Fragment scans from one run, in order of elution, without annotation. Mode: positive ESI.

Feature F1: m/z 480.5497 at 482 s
m/z 159.1159 : 2 / 176.1142 : 2 / 181.1030 : 1 / 195.1394 : 2 / 195.1697 : 1 / 197.1946 : 2 / 210.2329 : 2 / 228.2682 : 3 / 243.2203 : 2 / 284.3325 : 2 / 306.0336 : 1 / 317.0825 : 1 / 339.3363 : 2 / 348.2550 : 1 / 355.2255 : 1 / 419.1978 : 1 / 420.3131 : 1 / 430.3663 : 1 / 478.3882 : 1 / 478.5368 : 2 / 480.5489 : 100

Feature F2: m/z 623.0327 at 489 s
m/z 125.9938 : 3 / 245.9357 : 4 / 247.9325 : 3 / 269.9352 : 4 / 287.9476 : 5 / 289.9435 : 7 / 290.9268 : 5 / 291.9378 : 4 / 309.9502 : 5 / 311.9486 : 3 / 329.9556 : 5 / 331.9544 : 14 / 333.9480 : 5 / 349.9635 : 3 / 351.9600 : 10 / 353.9557 : 7 / 373.9633 : 5 / 391.9739 : 3 / 393.9702 : 28 / 395.9644 : 7 / 413.9753 : 17 / 415.9719 : 16 / 455.9872 : 21 / 457.9815 : 7 / 475.9920 : 28 / 477.9885 : 44 / 478.9884 : 6 / 494.0014 : 4 / 540.0051 : 100 / 541.0085 : 13 / 558.0157 : 33 / 559.0208 : 5 / 623.0320 : 87

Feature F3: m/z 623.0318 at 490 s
m/z 125.9941 : 4 / 247.9323 : 3 / 269.9352 : 4 / 287.9473 : 5 / 289.9422 : 7 / 291.9377 : 5 / 309.9514 : 4 / 331.9517 : 13 / 333.9489 : 5 / 349.9626 : 4 / 351.9597 : 10 / 353.9518 : 6 / 373.9622 : 4 / 393.9701 : 19 / 395.9664 : 4 / 413.9767 : 15 / 415.9735 : 13 / 455.9863 : 20 / 457.9836 : 7 / 475.9926 : 22 / 476.9930 : 3 / 477.9884 : 37 / 478.9842 : 4 / 540.0058 : 100 / 541.0081 : 14 / 558.0171 : 34 / 559.0202 : 3 / 623.0316 : 93

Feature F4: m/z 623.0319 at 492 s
m/z 125.9940 : 3 / 269.9350 : 5 / 287.9477 : 5 / 289.9414 : 7 / 290.9270 : 4 / 311.9465 : 3 / 329.9569 : 5 / 331.9540 : 11 / 351.9587 : 11 / 353.9540 : 5 / 373.9635 : 4 / 393.9694 : 23 / 395.9649 : 4 / 413.9761 : 14 / 415.9721 : 14 / 455.9866 : 20 / 457.9824 : 7 / 475.9928 : 26 / 477.9890 : 41 / 478.9918 : 5 / 540.0059 : 100 / 541.0079 : 13 / 558.0168 : 36 / 559.0148 : 5 / 623.0320 : 94

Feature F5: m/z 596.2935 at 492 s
m/z 95.0906 : 1 / 117.0392 : 1 / 131.0887 : 1 / 189.0878 : 1 / 203.0549 : 1 / 239.0998 : 1 / 279.2293 : 1 / 285.0072 : 1 / 298.2570 : 1 / 300.0537 : 1 / 300.2849 : 1 / 305.0109 : 1 / 309.3359 : 1 / 385.1555 : 1 / 441.2105 : 2 / 442.2202 : 1 / 443.2282 : 1 / 497.2745 : 9 / 498.2508 : 1 / 498.2974 : 1 / 592.6708 : 3 / 593.5255 : 1 / 593.6768 : 10 / 594.6782 : 3 / 596.2928 : 100

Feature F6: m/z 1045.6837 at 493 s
m/z 333.2109 : 12 / 351.2159 : 11 / 389.2332 : 15 / 431.2442 : 11 / 559.3218 : 11 / 571.3600 : 11 / 587.3550 : 15 / 589.3343 : 14 / 589.5555 : 28 / 590.5547 : 16 / 612.3615 : 13 / 629.3715 : 11 / 631.3834 : 12 / 655.3796 : 12 / 699.4341 : 14 / 715.4545 : 20 / 727.4857 : 11 / 739.4651 : 14 / 741.4543 : 17 / 757.4764 : 12 / 773.4908 : 12 / 797.4803 : 14 / 798.4831 : 11 / 813.4786 : 11 / 827.5563 : 12 / 828.5712 : 14 / 867.5574 : 11 / 885.5773 : 15 / 886.5861 : 12 / 887.5820 : 11 / 899.5767 : 13 / 957.5997 : 50 / 958.5932 : 27 / 959.6122 : 12 / 1043.6879 : 15 / 1045.6836 : 100

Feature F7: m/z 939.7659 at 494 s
m/z 129.0723 : 5 / 135.1160 : 6 / 147.1165 : 6 / 171.1183 : 4 / 207.1019 : 7 / 243.1387 : 4 / 265.2510 : 10 / 305.1374 : 6 / 319.1505 : 4 / 319.2214 : 8 / 337.2233 : 6 / 445.3363 : 4 / 515.3699 : 4 / 527.3719 : 12 / 528.3768 : 5 / 545.3699 : 4 / 586.3841 : 5 / 600.3868 : 7 / 604.5218 : 5 / 617.5298 : 5 / 642.4337 : 5 / 655.4647 : 4 / 657.5065 : 4 / 675.4269 : 5 / 698.5569 : 5 / 713.5279 : 5 / 808.6147 : 11 / 809.5520 : 6 / 809.6255 : 100 / 810.6312 : 48 / 811.6346 : 12 / 812.6203 : 5 / 851.6768 : 4 / 852.6637 : 6 / 921.7744 : 8 / 939.7651 : 33

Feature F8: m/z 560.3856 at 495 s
m/z 109.1054 : 2 / 119.0569 : 2 / 126.0765 : 1 / 147.1163 : 3 / 183.1560 : 1 / 184.8937 : 2 / 197.0312 : 5 / 203.0987 : 2 / 215.0454 : 1 / 219.1729 : 2 / 249.1124 : 2 / 253.1019 : 5 / 271.1129 : 3 / 275.2692 : 1 / 277.1458 : 2 / 284.3269 : 2 / 287.0893 : 2 / 291.0785 : 14 / 292.0798 : 2 / 293.0906 : 2 / 347.1397 : 38 / 348.1451 : 6 / 349.1517 : 2 / 403.1298 : 2 / 403.2022 : 100 / 404.2044 : 27 / 405.2085 : 5 / 441.2579 : 2 / 459.2084 : 2 / 459.2635 : 32 / 460.2671 : 15 / 515.3272 : 18 / 516.3286 : 6 / 519.0187 : 2 / 527.3688 : 2 / 527.4235 : 2

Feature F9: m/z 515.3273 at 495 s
m/z 109.1051 : 7 / 137.0942 : 7 / 141.0582 : 6 / 173.0766 : 5 / 195.1020 : 7 / 197.0371 : 16 / 197.0872 : 5 / 197.1356 : 5 / 215.0435 : 11 / 216.0494 : 6 / 253.1012 : 6 / 291.0793 : 43 / 292.0882 : 6 / 293.0896 : 5 / 347.0475 : 6 / 347.1402 : 79 / 348.1458 : 18 / 350.2684 : 6 / 386.1980 : 9 / 403.2009 : 100 / 404.1981 : 34 / 405.2098 : 7 / 406.2223 : 5 / 435.3894 : 7 / 459.2637 : 34

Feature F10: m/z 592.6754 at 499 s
m/z 95.0507 : 1 / 106.9676 : 1 / 109.1007 : 2 / 119.0918 : 1 / 139.0766 : 1 / 152.0965 : 1 / 179.1013 : 1 / 180.1470 : 1 / 190.1326 : 1 / 197.1361 : 2 / 209.1040 : 1 / 221.1511 : 1 / 225.1459 : 1 / 237.2234 : 1 / 239.0870 : 1 / 251.0477 : 1 / 264.2461 : 2 / 265.2382 : 1 / 271.1353 : 1 / 277.2073 : 1 / 284.3239 : 1 / 285.3324 : 1 / 300.2838 : 1 / 307.0966 : 1 / 309.3174 : 1 / 317.2141 : 1 / 338.3779 : 2 / 340.3966 : 3 / 357.4048 : 1 / 391.3602 : 1 / 417.2142 : 1 / 437.2800 : 1 / 537.3128 : 2 / 575.4012 : 1 / 590.6548 : 7 / 592.6736 : 100

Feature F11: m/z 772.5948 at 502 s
m/z 105.0736 : 2 / 131.0876 : 3 / 132.0936 : 2 / 135.1192 : 3 / 145.1026 : 2 / 149.1348 : 3 / 155.1438 : 3 / 159.1179 : 3 / 184.0737 : 100 / 185.0780 : 8 / 231.2155 : 3 / 233.2300 : 2 / 245.2187 : 2 / 247.2435 : 4 / 257.2241 : 9 / 258.2313 : 3 / 262.2468 : 2 / 274.2513 : 8 / 275.2369 : 21 / 276.2408 : 3 / 280.2631 : 7 / 282.2788 : 2 / 292.2638 : 12 / 293.2466 : 3 / 300.2420 : 2 / 300.2878 : 24 / 301.2912 : 5 / 310.2700 : 6 / 380.3142 : 2 / 411.3715 : 2 / 493.3849 : 3 / 556.5090 : 2 / 574.5124 : 7 / 575.5193 : 2 / 592.5350 : 6 / 593.5334 : 3

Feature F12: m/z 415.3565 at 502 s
m/z 95.0888 : 9 / 97.1034 : 7 / 107.0883 : 15 / 109.1050 : 12 / 119.0883 : 11 / 121.1032 : 7 / 135.1163 : 12 / 137.1328 : 11 / 147.1218 : 11 / 157.1050 : 12 / 159.1194 : 9 / 161.0943 : 13 / 163.1092 : 9 / 171.1146 : 8 / 173.1284 : 9 / 175.1083 : 19 / 175.1451 : 10 / 177.1315 : 9 / 185.1322 : 10 / 187.1482 : 8 / 199.1462 : 10 / 201.1258 : 6 / 201.1704 : 6 / 214.1684 : 8 / 215.1459 : 7 / 219.2098 : 7 / 225.1667 : 8 / 229.1573 : 9 / 233.2265 : 7 / 253.1888 : 8 / 300.2726 : 6 / 355.3043 : 9 / 379.3340 : 7 / 397.3460 : 38 / 398.3456 : 14 / 415.3555 : 100

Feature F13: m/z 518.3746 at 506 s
m/z 249.0674 : 5 / 305.1298 : 30 / 306.1320 : 4 / 361.1916 : 100 / 362.1949 : 21 / 363.1975 : 3 / 417.2542 : 36 / 418.2571 : 10 / 419.2560 : 2 / 473.3161 : 12 / 474.3197 : 3

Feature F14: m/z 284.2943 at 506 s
m/z 95.0873 : 3 / 97.1003 : 1 / 98.1015 : 1 / 109.1072 : 1 / 112.1144 : 1 / 121.1023 : 1 / 140.1374 : 1 / 154.1611 : 1 / 168.1691 : 1 / 172.1773 : 1 / 182.1914 : 1 / 186.1891 : 1 / 187.1517 : 1 / 196.2033 : 1 / 212.2347 : 1 / 216.0874 : 1 / 228.2369 : 1 / 228.8901 : 1 / 240.8802 : 1 / 252.2743 : 1 / 264.2660 : 1 / 266.2833 : 16 / 267.2889 : 6 / 282.2737 : 1 / 284.2939 : 100

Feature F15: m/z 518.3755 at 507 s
m/z 249.0642 : 8 / 250.0720 : 1 / 305.0811 : 1 / 305.1277 : 32 / 306.1278 : 4 / 361.1908 : 100 / 362.1933 : 21 / 363.1969 : 2 / 417.2553 : 30 / 418.2561 : 6 / 419.2513 : 2 / 473.3126 : 13 / 474.3221 : 3

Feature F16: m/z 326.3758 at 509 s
m/z 107.0901 : 7 / 133.1026 : 3 / 135.1204 : 4 / 163.0304 : 3 / 165.1265 : 5 / 173.0788 : 4 / 184.8889 : 3 / 213.1591 : 3 / 214.1688 : 4 / 219.2094 : 4 / 226.2181 : 3 / 230.1423 : 3 / 256.2357 : 3 / 263.1836 : 3 / 284.2923 : 30 / 285.2930 : 8 / 306.3095 : 5 / 316.9676 : 4 / 324.3229 : 12 / 326.3762 : 100

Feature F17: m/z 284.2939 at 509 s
m/z 95.0879 : 2 / 97.1031 : 1 / 98.0992 : 5 / 126.1259 : 1 / 140.1448 : 1 / 154.1627 : 1 / 164.0804 : 1 / 168.0759 : 1 / 173.1751 : 1 / 182.1693 : 1 / 184.2086 : 1 / 196.2070 : 1 / 197.1271 : 1 / 200.1833 : 1 / 200.2051 : 1 / 210.2192 : 1 / 214.2247 : 1 / 224.2357 : 1 / 228.2429 : 1 / 238.1179 : 1 / 240.2707 : 1 / 242.2412 : 1 / 252.2677 : 2 / 266.2841 : 14 / 267.2821 : 3 / 268.2922 : 1 / 282.2752 : 1 / 284.2938 : 100

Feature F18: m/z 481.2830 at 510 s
m/z 95.0882 : 1 / 152.1569 : 1 / 228.2708 : 1 / 256.3051 : 1 / 284.3362 : 1 / 285.3277 : 1 / 329.3613 : 1 / 355.2375 : 1 / 367.1954 : 1 / 478.5299 : 1 / 481.2827 : 100

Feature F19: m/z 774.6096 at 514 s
m/z 109.1052 : 3 / 121.1042 : 3 / 123.1186 : 2 / 125.0018 : 3 / 135.1179 : 2 / 149.1325 : 3 / 155.1791 : 2 / 173.1148 : 2 / 184.0741 : 100 / 185.0778 : 7 / 189.1629 : 2 / 205.1947 : 3 / 223.2062 : 3 / 247.2409 : 3 / 259.2436 : 15 / 260.2450 : 3 / 265.2492 : 3 / 276.2672 : 26 / 277.2520 : 10 / 278.2534 : 2 / 282.2769 : 10 / 283.2775 : 3 / 294.2788 : 28 / 295.2794 : 3 / 300.2885 : 15 / 301.2943 : 3 / 493.3885 : 9 / 494.3960 : 3 / 546.5219 : 2 / 558.5219 : 3 / 559.5225 : 3 / 576.5297 : 9 / 577.5387 : 4 / 594.5414 : 12 / 595.5457 : 5 / 772.6317 : 2

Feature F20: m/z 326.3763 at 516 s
m/z 95.0882 : 8 / 117.0710 : 5 / 142.0813 : 5 / 145.1000 : 6 / 152.1416 : 5 / 186.2301 : 5 / 188.1045 : 5 / 215.0949 : 4 / 246.8999 : 5 / 266.1446 : 4 / 280.2562 : 7 / 286.0613 : 7 / 308.2889 : 5 / 310.3076 : 9 / 324.3277 : 17 / 326.3763 : 100

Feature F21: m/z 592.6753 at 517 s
m/z 121.1040 : 1 / 133.0877 : 1 / 145.1084 : 1 / 151.0785 : 1 / 165.1339 : 1 / 177.0539 : 1 / 177.1277 : 1 / 195.1031 : 1 / 217.2000 : 1 / 232.0759 : 1 / 251.1410 : 1 / 253.1647 : 1 / 259.2154 : 1 / 263.2026 : 2 / 277.2202 : 2 / 279.2212 : 1 / 282.1392 : 1 / 282.3275 : 1 / 284.3384 : 2 / 292.1956 : 1 / 310.3139 : 1 / 311.3157 : 1 / 313.1770 : 2 / 317.2041 : 5 / 319.2156 : 1 / 335.2191 : 3 / 340.3587 : 1 / 340.3925 : 2 / 352.3930 : 1 / 364.4006 : 1 / 404.2631 : 1 / 550.5870 : 1 / 573.4800 : 1 / 590.4449 : 1 / 590.6567 : 5 / 592.6729 : 100

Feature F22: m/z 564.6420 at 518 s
m/z 107.0915 : 1 / 121.0645 : 1 / 121.0997 : 1 / 123.0858 : 1 / 151.0750 : 1 / 151.1506 : 1 / 173.0968 : 1 / 173.1337 : 1 / 195.1819 : 1 / 213.1722 : 1 / 224.1778 : 1 / 252.1039 : 1 / 265.2624 : 1 / 267.2645 : 1 / 281.2607 : 1 / 281.2916 : 2 / 282.2776 : 5 / 283.2754 : 1 / 298.2826 : 1 / 299.2956 : 1 / 305.1374 : 1 / 307.2204 : 1 / 310.3017 : 1 / 310.3498 : 1 / 312.3255 : 1 / 312.3651 : 1 / 340.3659 : 1 / 344.1252 : 1 / 436.4362 : 1 / 548.5838 : 1 / 550.5419 : 1 / 561.3608 : 1 / 561.4769 : 1 / 562.4106 : 1 / 562.6265 : 1 / 564.6417 : 100

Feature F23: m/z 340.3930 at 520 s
m/z 96.9508 : 2 / 98.1030 : 2 / 100.0802 : 2 / 101.0872 : 2 / 114.0964 : 2 / 116.1122 : 1 / 135.1212 : 2 / 140.1476 : 2 / 149.1312 : 2 / 156.1469 : 2 / 163.1519 : 2 / 183.1349 : 2 / 184.1674 : 2 / 207.1188 : 2 / 215.1531 : 2 / 225.0923 : 2 / 269.1495 : 2 / 282.2740 : 2 / 296.3284 : 2 / 320.3224 : 1 / 322.3428 : 1 / 338.3410 : 54 / 340.3927 : 100

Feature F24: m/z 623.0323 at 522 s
m/z 269.9379 : 4 / 287.9482 : 5 / 289.9433 : 8 / 290.9264 : 4 / 291.9379 : 4 / 311.9475 : 4 / 329.9571 : 4 / 331.9528 : 16 / 333.9493 : 4 / 349.9617 : 4 / 351.9612 : 9 / 352.9468 : 4 / 353.9543 : 6 / 371.9648 : 4 / 373.9643 : 6 / 393.9699 : 24 / 395.9669 : 5 / 413.9755 : 16 / 415.9728 : 14 / 455.9875 : 21 / 457.9831 : 6 / 475.9933 : 22 / 477.9895 : 42 / 478.9863 : 5 / 540.0060 : 100 / 541.0091 : 12 / 558.0169 : 34 / 559.0217 : 4 / 623.0320 : 92

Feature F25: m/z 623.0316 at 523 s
m/z 125.9936 : 5 / 245.9348 : 3 / 287.9495 : 4 / 289.9429 : 7 / 290.9273 : 3 / 291.9415 : 5 / 309.9495 : 4 / 311.9484 : 3 / 329.9569 : 5 / 331.9523 : 12 / 333.9472 : 5 / 351.9596 : 9 / 353.9529 : 5 / 373.9648 : 4 / 393.9696 : 21 / 395.9629 : 5 / 413.9766 : 16 / 415.9708 : 16 / 455.9867 : 19 / 457.9773 : 7 / 475.9927 : 23 / 477.9890 : 40 / 478.9903 : 5 / 540.0048 : 100 / 541.0078 : 11 / 558.0167 : 36 / 559.0208 : 4 / 623.0315 : 95

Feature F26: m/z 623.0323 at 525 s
m/z 287.9478 : 5 / 289.9419 : 6 / 290.9256 : 4 / 329.9576 : 3 / 331.9522 : 12 / 333.9484 : 4 / 351.9604 : 7 / 353.9519 : 4 / 373.9622 : 4 / 393.9681 : 18 / 395.9644 : 5 / 413.9758 : 16 / 415.9726 : 12 / 455.9863 : 19 / 457.9847 : 6 / 475.9931 : 21 / 477.9883 : 37 / 478.9895 : 4 / 540.0058 : 94 / 541.0089 : 11 / 558.0169 : 36 / 559.0183 : 4 / 623.0323 : 100

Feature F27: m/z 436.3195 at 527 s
m/z 95.0875 : 8 / 109.1071 : 8 / 111.1202 : 10 / 155.1511 : 6 / 159.1156 : 7 / 180.0948 : 6 / 189.1629 : 6 / 194.9958 : 6 / 214.0902 : 7 / 215.0039 : 7 / 225.1628 : 10 / 237.2037 : 5 / 249.0773 : 6 / 250.9944 : 11 / 253.1372 : 6 / 263.2097 : 7 / 266.2026 : 5 / 267.2799 : 6 / 271.1451 : 5 / 278.2820 : 6 / 284.3275 : 7 / 292.0996 : 5 / 301.0313 : 10 / 340.3449 : 7 / 433.2122 : 8 / 434.1863 : 5 / 436.3210 : 100

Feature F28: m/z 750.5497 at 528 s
m/z 125.0911 : 1 / 164.0109 : 1 / 181.0497 : 1 / 184.0731 : 1 / 320.2523 : 1 / 496.3210 : 2 / 606.5594 : 1 / 747.4933 : 1 / 750.5486 : 100

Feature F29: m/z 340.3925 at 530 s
m/z 338.3442 : 3 / 340.3922 : 100

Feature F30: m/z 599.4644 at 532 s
m/z 109.1082 : 3 / 110.1110 : 5 / 124.0900 : 13 / 125.0831 : 4 / 145.0741 : 3 / 149.1341 : 3 / 156.0846 : 3 / 214.1444 : 3 / 224.1255 : 3 / 239.1398 : 3 / 245.2247 : 3 / 249.0190 : 3 / 276.1445 : 4 / 282.2816 : 4 / 301.2041 : 4 / 317.2181 : 4 / 318.2125 : 3 / 319.1781 : 5 / 319.2242 : 83 / 320.2262 : 29 / 321.2237 : 3 / 325.3616 : 3 / 338.2759 : 3 / 367.3162 : 3 / 409.3414 : 5 / 441.2145 : 6 / 485.3574 : 3 / 583.4087 : 3 / 596.5928 : 4 / 596.6335 : 3 / 597.2072 : 3 / 597.6133 : 3 / 599.4614 : 100

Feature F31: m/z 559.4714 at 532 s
m/z 95.0905 : 18 / 105.0489 : 5 / 121.0726 : 4 / 123.1211 : 5 / 124.0880 : 10 / 133.0952 : 4 / 135.1194 : 11 / 149.1313 : 5 / 151.1504 : 6 / 153.1238 : 5 / 161.1291 : 6 / 173.1340 : 5 / 175.1495 : 5 / 177.0565 : 7 / 179.1416 : 6 / 182.1255 : 5 / 190.1382 : 5 / 191.1745 : 5 / 196.1062 : 5 / 205.1883 : 5 / 219.1714 : 11 / 251.0472 : 15 / 252.0552 : 6 / 257.2019 : 5 / 263.2423 : 5 / 279.2369 : 6 / 307.1104 : 41 / 313.2615 : 5 / 363.1720 : 100 / 364.1846 : 7 / 419.2322 : 33 / 429.2482 : 5 / 475.2995 : 6 / 485.3170 : 5 / 486.3353 : 6 / 487.4232 : 5

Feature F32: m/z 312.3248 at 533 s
m/z 99.1040 : 3 / 112.1140 : 4 / 135.0664 : 4 / 138.0922 : 3 / 174.0484 : 3 / 181.1112 : 4 / 209.1198 : 5 / 231.0699 : 3 / 236.2328 : 3 / 268.3020 : 3 / 278.2770 : 3 / 294.3147 : 6 / 295.3173 : 4 / 310.3069 : 13 / 312.3240 : 100

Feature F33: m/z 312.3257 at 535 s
m/z 109.0971 : 7 / 113.0975 : 6 / 154.1369 : 8 / 163.0797 : 5 / 197.0759 : 6 / 213.1201 : 9 / 238.2602 : 8 / 254.1534 : 7 / 266.2950 : 5 / 294.3128 : 9 / 295.3125 : 6 / 310.3123 : 23 / 312.3243 : 100

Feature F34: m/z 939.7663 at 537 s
m/z 121.1057 : 11 / 159.1213 : 6 / 167.1022 : 7 / 169.1634 : 7 / 189.0945 : 7 / 195.1041 : 15 / 207.0973 : 19 / 245.2316 : 8 / 277.2064 : 6 / 323.1349 : 7 / 337.2307 : 10 / 433.2197 : 7 / 527.3772 : 25 / 528.3829 : 11 / 600.4061 : 22 / 601.3994 : 10 / 603.5209 : 9 / 604.5299 : 9 / 617.4927 : 8 / 639.4950 : 8 / 652.4335 : 6 / 656.5047 : 7 / 695.5558 : 6 / 696.5204 : 8 / 699.5196 : 7 / 724.5204 : 6 / 791.4835 : 7 / 797.6191 : 11 / 809.6268 : 100 / 810.6308 : 65 / 811.6230 : 20 / 812.6158 : 7 / 921.6710 : 9 / 921.7620 : 15 / 922.7514 : 12 / 939.7538 : 51

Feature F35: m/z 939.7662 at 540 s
m/z 109.1040 : 22 / 110.1073 : 8 / 151.1108 : 9 / 155.1418 : 6 / 171.1242 : 9 / 195.1071 : 7 / 217.1943 : 6 / 231.2135 : 7 / 233.2229 : 7 / 245.2267 : 7 / 251.1263 : 7 / 253.0668 : 10 / 265.1380 : 7 / 271.2444 : 7 / 277.2079 : 6 / 319.2149 : 9 / 324.1560 : 7 / 337.2329 : 13 / 463.3947 : 7 / 517.4006 : 8 / 527.3702 : 9 / 544.3793 : 9 / 557.3022 : 6 / 557.3786 : 7 / 599.4033 : 7 / 602.5152 : 8 / 603.5257 : 11 / 605.5640 : 6 / 625.5181 : 11 / 641.4982 : 6 / 655.4902 : 9 / 809.6280 : 100 / 810.6349 : 52 / 811.6419 : 16 / 921.7350 : 10 / 939.7629 : 38

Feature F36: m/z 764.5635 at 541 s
m/z 109.1061 : 1 / 111.0909 : 1 / 135.0821 : 1 / 173.1233 : 2 / 180.1406 : 1 / 184.0753 : 11 / 185.0798 : 4 / 192.0197 : 1 / 193.0943 : 1 / 195.1057 : 1 / 203.0469 : 1 / 220.1765 : 1 / 249.1597 : 1 / 261.1799 : 1 / 263.1339 : 1 / 279.2250 : 1 / 281.2568 : 1 / 301.2056 : 1 / 313.2731 : 1 / 317.2184 : 1 / 341.2992 : 1 / 398.3294 : 1 / 441.3663 : 1 / 449.3578 : 1 / 470.7791 : 1 / 472.2908 : 1 / 480.3891 : 2 / 496.3248 : 2 / 497.3768 : 1 / 584.4885 : 1 / 598.4584 : 1 / 599.4624 : 1 / 621.5854 : 1 / 627.5334 : 1 / 762.5227 : 1 / 764.5658 : 100

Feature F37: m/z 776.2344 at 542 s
m/z 167.0569 : 13 / 173.1158 : 13 / 184.0732 : 65 / 185.0742 : 9 / 219.1709 : 7 / 223.0636 : 46 / 225.0417 : 31 / 239.0871 : 7 / 265.2504 : 9 / 281.0493 : 15 / 285.0104 : 37 / 286.0099 : 13 / 287.0096 : 8 / 297.0828 : 10 / 299.0619 : 56 / 300.0618 : 27 / 303.0229 : 9 / 341.0232 : 9 / 355.0681 : 100 / 356.0687 : 42 / 357.0676 : 27 / 359.0269 : 71 / 360.0277 : 12 / 361.0256 : 13 / 371.0976 : 27 / 373.0770 : 8 / 373.0931 : 11 / 374.0786 : 12 / 375.0834 : 8 / 415.0327 : 10 / 429.1011 : 20 / 430.0906 : 7 / 445.1207 : 11 / 493.3873 : 63 / 494.3889 : 15 / 603.5248 : 10

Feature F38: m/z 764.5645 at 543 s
m/z 99.0829 : 7 / 135.1257 : 8 / 152.1125 : 5 / 164.0042 : 6 / 165.0935 : 7 / 169.0267 : 5 / 176.0849 : 7 / 184.0751 : 58 / 189.1210 : 6 / 195.1231 : 5 / 220.0167 : 7 / 239.2320 : 7 / 329.1698 : 5 / 355.0507 : 6 / 367.2065 : 7 / 429.3288 : 5 / 467.3543 : 6 / 492.3398 : 6 / 524.4222 : 6 / 551.4222 : 5 / 597.4472 : 5 / 598.4678 : 11 / 599.4305 : 6 / 602.4674 : 8 / 619.5702 : 6 / 764.5641 : 100

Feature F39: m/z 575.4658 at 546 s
m/z 105.0738 : 5 / 107.0885 : 9 / 109.1031 : 8 / 119.0903 : 4 / 137.0997 : 4 / 139.1146 : 6 / 143.1113 : 8 / 146.1123 : 4 / 147.1154 : 8 / 149.0098 : 4 / 149.1131 : 4 / 149.1381 : 9 / 151.1150 : 8 / 161.1326 : 5 / 168.1375 : 4 / 189.1087 : 4 / 195.1433 : 5 / 221.1559 : 9 / 239.2331 : 5 / 241.1988 : 5 / 249.2198 : 10 / 259.2430 : 4 / 263.2383 : 5 / 270.3142 : 4 / 277.2158 : 71 / 278.2213 : 12 / 280.2279 : 4 / 295.2258 : 42 / 296.2297 : 8 / 319.2227 : 21 / 320.2296 : 6 / 327.3498 : 4 / 373.3479 : 5 / 392.2389 : 5 / 573.4025 : 4 / 575.4583 : 100

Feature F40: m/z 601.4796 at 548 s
m/z 95.0926 : 1 / 107.0882 : 1 / 137.1010 : 2 / 147.1195 : 1 / 155.1035 : 1 / 159.1185 : 1 / 179.0745 : 1 / 185.1481 : 1 / 191.1021 : 1 / 219.1750 : 1 / 235.1297 : 1 / 246.9169 : 1 / 262.2567 : 1 / 294.0486 : 1 / 304.2317 : 1 / 317.2034 : 1 / 318.2555 : 1 / 319.1898 : 1 / 319.2231 : 17 / 320.2397 : 2 / 321.2386 : 17 / 322.2423 : 3 / 345.3093 : 1 / 387.2529 : 1 / 401.2795 : 1 / 424.4758 : 1 / 478.9554 : 1 / 485.4346 : 1 / 486.3244 : 1 / 543.4399 : 1 / 561.4172 : 1 / 583.3479 : 1 / 598.4296 : 1 / 599.4459 : 3 / 599.5061 : 2 / 601.4786 : 100

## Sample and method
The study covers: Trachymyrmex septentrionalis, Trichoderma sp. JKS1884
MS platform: maXis
Study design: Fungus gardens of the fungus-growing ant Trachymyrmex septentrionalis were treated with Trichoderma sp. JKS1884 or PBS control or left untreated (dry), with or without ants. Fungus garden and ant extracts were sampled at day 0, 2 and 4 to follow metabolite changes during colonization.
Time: day 2
Extract: dichloromethane:methanol 2:1
Material: fungus garden
Treatment: untreated (dry)
Project: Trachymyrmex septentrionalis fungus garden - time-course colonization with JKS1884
